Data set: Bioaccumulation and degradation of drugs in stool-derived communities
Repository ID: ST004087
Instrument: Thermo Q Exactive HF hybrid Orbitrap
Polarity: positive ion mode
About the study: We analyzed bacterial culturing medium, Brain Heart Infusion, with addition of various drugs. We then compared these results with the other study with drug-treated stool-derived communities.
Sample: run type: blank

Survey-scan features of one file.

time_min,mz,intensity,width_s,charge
1.86,126.0925,4.1e4,2,-
1.87,124.0923,1.1e5,9,-
1.87,197.0009,7.3e4,4,-
1.87,124.0815,1.2e5,9,-
1.87,90.0570,6.2e4,3,-
1.87,183.0008,5.1e4,7,-
1.88,108.0811,9.2e4,13,-
1.88,140.1071,6.0e4,24,-
1.88,209.0921,5.4e4,4,-
1.88,219.1573,5.3e4,4,-
1.88,109.1015,5.3e4,5,-
1.89,88.1151,1.3e5,4,-
1.89,69.0453,8.2e4,15,-
1.89,341.9238,6.3e4,20,-
1.89,184.1445,6.3e4,7,-
1.89,375.2620,6.2e4,3,-
1.89,371.3154,4.6e4,3,-
1.90,214.0739,1.3e5,3,-
1.90,89.0713,7.4e4,7,-
1.90,137.0711,5.4e4,6,-
1.90,159.1210,7.1e4,17,-
1.90,183.1128,5.8e4,14,-
1.90,372.9780,5.8e4,2,-
1.91,60.0580,7.1e5,5,-
1.91,182.9757,1.3e5,7,-
1.91,184.1081,9.4e4,10,-
1.91,115.0756,7.5e4,12,-
1.91,216.1384,6.5e4,28,-
1.91,198.1602,6.5e4,9,-
1.91,141.0911,6.1e4,3,-
1.91,208.1274,6.1e4,4,-
1.91,160.9727,5.9e4,7,-
1.91,361.9076,4.8e4,5,-
1.92,68.1300,8.9e5,2,-
1.92,88.0761,7.1e5,34,-
1.92,97.0764,3.3e5,14,-
1.92,125.0843,1.5e5,13,-
1.92,214.9701,6.5e4,20,-
1.92,213.2146,6.4e4,20,-
1.92,102.0665,5.7e4,10,-
1.92,332.8605,5.4e4,7,-
1.92,167.1179,5.4e4,5,-
1.92,196.1872,5.4e4,3,-
1.92,66.1159,9.3e5,2,-
1.92,84.1264,4.6e5,2,-
1.92,143.1853,3.5e5,2,-
1.92,171.0280,3.4e5,2,-
1.92,232.9968,3.1e5,3,-
1.92,254.2228,3.0e5,11,1
1.92,86.1296,1.8e5,2,-
1.92,332.9217,8.9e4,2,-
1.92,144.1131,6.1e4,4,-
1.92,199.1444,5.6e4,5,-
1.92,212.1032,5.4e4,4,-
1.92,230.0845,4.5e4,3,-
1.92,104.0531,3.7e4,4,-
1.93,147.1128,4.0e5,27,-
1.93,87.0921,1.4e5,13,-
1.93,222.9681,1.3e5,2,-
1.93,185.1284,8.0e4,13,-
1.93,623.6201,6.9e4,4,-
1.93,174.1277,6.7e4,24,-
1.93,158.9853,6.0e4,7,-
1.93,69.1378,5.9e4,3,-
1.93,153.1023,5.8e4,9,-
1.93,595.5882,5.6e4,6,-
1.93,536.1654,5.0e4,6,-
1.93,215.1391,4.8e4,4,-
1.93,364.7981,4.1e4,5,-
1.94,76.0762,3.8e5,2,-
1.94,183.9849,1.5e5,6,-
1.94,442.4004,1.4e5,13,-
1.94,322.8832,6.3e4,17,-
1.94,96.9617,5.7e4,2,-
1.94,247.0377,1.1e5,24,-
1.94,214.0698,6.2e4,7,-
1.94,99.0140,6.1e4,7,-
1.94,197.0010,5.5e4,4,-
1.94,252.2070,5.4e4,8,-
1.95,83.0608,7.8e5,11,-
1.95,110.0715,1.7e5,14,-
1.95,200.0118,1.0e5,14,-
1.95,309.2275,6.1e4,4,-
1.95,306.9018,3.9e4,6,-
1.96,196.1208,6.4e4,5,-
1.96,117.1388,5.8e4,16,-
1.96,117.1137,5.8e4,2,-
1.96,197.1285,1.4e5,38,-
1.96,196.1799,1.4e5,3,-
1.96,182.9947,1.2e5,4,-
1.96,179.0353,1.1e5,5,-
1.96,101.1076,6.3e4,8,-
1.96,154.1227,5.5e4,4,-
1.96,134.0602,5.2e4,25,-
1.96,95.9738,5.1e4,6,-
1.96,168.9195,4.7e4,15,-
1.96,134.0449,4.5e4,5,-
1.97,272.1428,1.2e5,6,-
1.97,196.2208,7.4e4,13,-
1.97,336.8029,5.7e4,6,-
